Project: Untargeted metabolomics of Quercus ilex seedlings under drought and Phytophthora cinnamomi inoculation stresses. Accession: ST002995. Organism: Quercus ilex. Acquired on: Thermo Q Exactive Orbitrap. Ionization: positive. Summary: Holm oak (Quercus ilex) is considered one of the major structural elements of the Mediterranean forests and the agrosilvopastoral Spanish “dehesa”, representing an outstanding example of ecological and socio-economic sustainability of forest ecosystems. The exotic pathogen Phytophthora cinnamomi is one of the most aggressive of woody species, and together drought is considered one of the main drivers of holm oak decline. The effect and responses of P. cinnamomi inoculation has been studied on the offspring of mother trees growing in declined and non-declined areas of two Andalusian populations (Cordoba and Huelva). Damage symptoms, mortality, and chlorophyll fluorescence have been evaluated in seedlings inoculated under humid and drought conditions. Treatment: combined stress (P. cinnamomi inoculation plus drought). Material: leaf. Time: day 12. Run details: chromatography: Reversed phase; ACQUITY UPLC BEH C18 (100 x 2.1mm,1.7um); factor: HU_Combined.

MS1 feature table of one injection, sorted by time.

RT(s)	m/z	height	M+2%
498	211.169	1.5e6	-
498	261.182	1.5e6	-
499	341.266	2.9e6	-
500	259.166	1.5e6	-
500	501.209	1.3e6	-
501	140.068	1.9e6	-
501	555.277	3.0e6	-
501	531.349	3.3e6	-
501	519.255	3.1e6	-
502	125.986	8.8e6	-
502	255.156	1.7e6	-
502	277.177	1.5e6	-
503	367.281	1.0e7	3
505	553.261	2.0e6	-
505	557.293	1.5e6	-
506	529.334	4.0e6	-
506	249.146	3.7e6	-
507	249.109	2.1e6	-
507	279.193	2.0e6	-
508	847.183	2.2e6	16
508	825.201	1.9e6	16
508	317.172	1.7e6	-
508	519.256	1.3e6	-
509	279.099	1.8e6	-
509	425.250	1.7e6	-
509	191.143	2.2e6	-
510	437.193	8.9e6	5
510	415.211	3.0e6	-
510	432.237	1.9e6	-
510	125.986	8.9e6	-
510	521.271	8.1e6	5
511	625.319	5.5e6	8
511	321.145	2.4e6	-
511	603.336	1.8e6	-
511	673.391	1.5e6	-
511	181.122	2.0e6	-
512	245.114	1.1e7	-
512	105.033	2.8e6	-
512	167.070	1.5e6	-
513	293.283	2.6e6	-
513	347.315	1.4e6	-
515	259.166	2.0e6	-
515	275.161	1.6e6	-
517	497.214	1.8e6	-
517	555.277	6.0e6	6
517	253.141	2.8e6	-
517	535.250	1.8e6	-
517	286.125	1.4e6	-
517	203.179	3.9e6	-
517	205.195	1.5e6	-
518	527.245	2.5e6	-
518	847.183	1.7e6	14
518	825.201	1.6e6	16
518	299.161	1.1e7	-
518	221.117	3.8e6	-
518	277.179	2.0e6	-
518	309.205	1.5e6	-
519	294.206	1.8e6	-
519	199.169	2.5e6	-
519	437.193	1.8e6	-
519	111.117	1.8e6	-
520	221.190	3.0e6	-
521	172.169	3.3e6	-
521	365.266	2.6e6	-
521	194.151	1.7e6	-
522	263.198	3.5e6	-
523	173.984	2.6e6	-
523	309.278	2.1e6	-
523	673.391	2.1e6	-
523	291.268	1.8e6	-
524	347.315	5.0e6	-
524	135.080	4.8e6	-
524	521.271	2.1e6	-
524	293.283	1.4e6	-
524	453.335	1.4e6	-
524	783.500	3.5e6	16
524	311.294	2.4e6	-
524	329.304	1.5e6	-
525	243.096	1.0e7	-
525	281.138	5.1e6	-
525	867.370	3.9e6	18
525	434.243	3.7e6	-
525	247.596	2.6e6	-
525	236.088	2.2e6	-
525	462.248	1.8e6	-
525	252.101	1.7e6	-
525	444.237	1.6e6	-
525	135.080	7.1e6	-
525	499.163	6.9e6	5
525	434.184	3.0e6	-
525	299.148	2.5e6	-
525	483.186	1.7e6	-
525	107.085	1.5e6	-
525	474.284	1.0e7	6
525	846.441	8.8e6	16
525	119.085	8.3e6	-
525	227.082	2.6e6	-
525	488.300	1.9e6	-
525	505.180	1.3e6	-
526	446.253	6.3e6	4
526	483.248	4.8e6	-
526	476.263	3.8e6	5
526	458.253	2.0e6	-
526	460.268	5.8e6	-
526	200.237	7.8e6	-
527	423.235	2.3e6	-
528	383.276	1.6e6	-
528	817.433	1.7e6	-
529	419.240	1.6e6	-
529	249.146	3.0e6	-
529	227.164	1.9e6	-
530	263.198	4.5e6	-
530	309.278	2.6e6	-
530	327.289	1.9e6	-
530	241.216	1.5e6	-
530	291.268	2.1e6	-
530	365.266	1.7e6	-
531	489.357	6.5e6	6
531	471.346	4.2e6	6
531	296.219	3.9e6	-
531	635.414	3.1e6	9
531	261.182	2.9e6	-
531	881.419	2.7e6	15
531	814.493	2.1e6	15
531	797.467	1.8e6	15
531	468.329	1.7e6	-
531	228.195	1.7e6	-
531	531.349	2.3e6	-
533	297.182	2.4e6	-
533	275.200	1.6e6	-
536	249.182	2.7e6	-
536	814.493	2.0e6	15
536	294.206	1.2e7	2
536	489.356	7.4e6	7
536	277.179	4.1e6	-
536	161.096	2.2e6	-
536	797.467	1.6e6	-
536	537.266	1.1e7	-
536	471.346	4.7e6	7
536	635.414	3.3e6	7
536	203.106	3.0e6	-
536	539.283	3.0e6	-
536	881.419	3.0e6	17
536	336.253	2.5e6	-
536	325.271	2.4e6	-
536	322.237	1.4e6	-
536	315.135	1.3e6	-
536	331.187	1.3e6	-
537	521.271	1.4e6	-
538	415.211	6.7e6	5
538	149.096	5.3e6	-
538	354.284	4.6e6	-
538	453.166	2.7e6	-
538	851.396	1.7e6	-
539	359.240	7.8e6	-
540	657.396	4.7e6	10
540	90.976	2.9e6	-
541	673.391	1.2e7	10
541	203.179	4.7e6	-
541	365.266	1.6e6	-
541	553.297	2.6e6	-
541	532.311	1.6e6	-
541	249.182	3.6e6	-
541	303.195	2.2e6	-
542	91.052	1.4e6	-
542	91.054	4.1e6	-
542	305.296	2.9e6	-
542	76.074	1.3e6	-
542	333.203	2.5e6	-
542	383.276	3.3e6	-
543	241.177	2.4e6	-
544	263.198	7.8e6	-
544	241.216	3.6e6	-
544	437.193	1.9e6	-
544	221.117	3.2e6	-
545	309.205	2.9e6	-
545	277.179	1.7e6	-
545	673.391	1.0e7	10
546	367.281	4.0e6	-
546	453.335	2.0e6	-
546	539.282	2.2e6	-
547	553.297	3.5e6	-
547	803.454	1.8e6	14
548	325.271	3.5e6	-
548	140.068	2.1e6	-
548	235.169	7.9e6	-
548	257.151	1.3e6	-
549	331.187	1.8e6	-
550	277.179	9.9e6	-
550	161.096	2.2e6	-
550	261.182	1.9e6	-
550	263.198	4.2e6	-
551	369.297	1.1e7	3
551	437.193	6.7e6	5
552	281.208	1.4e6	-
554	249.185	2.0e6	-
554	271.166	1.5e6	-
554	365.277	3.8e6	-
554	325.271	2.2e6	-
554	345.203	9.1e6	2
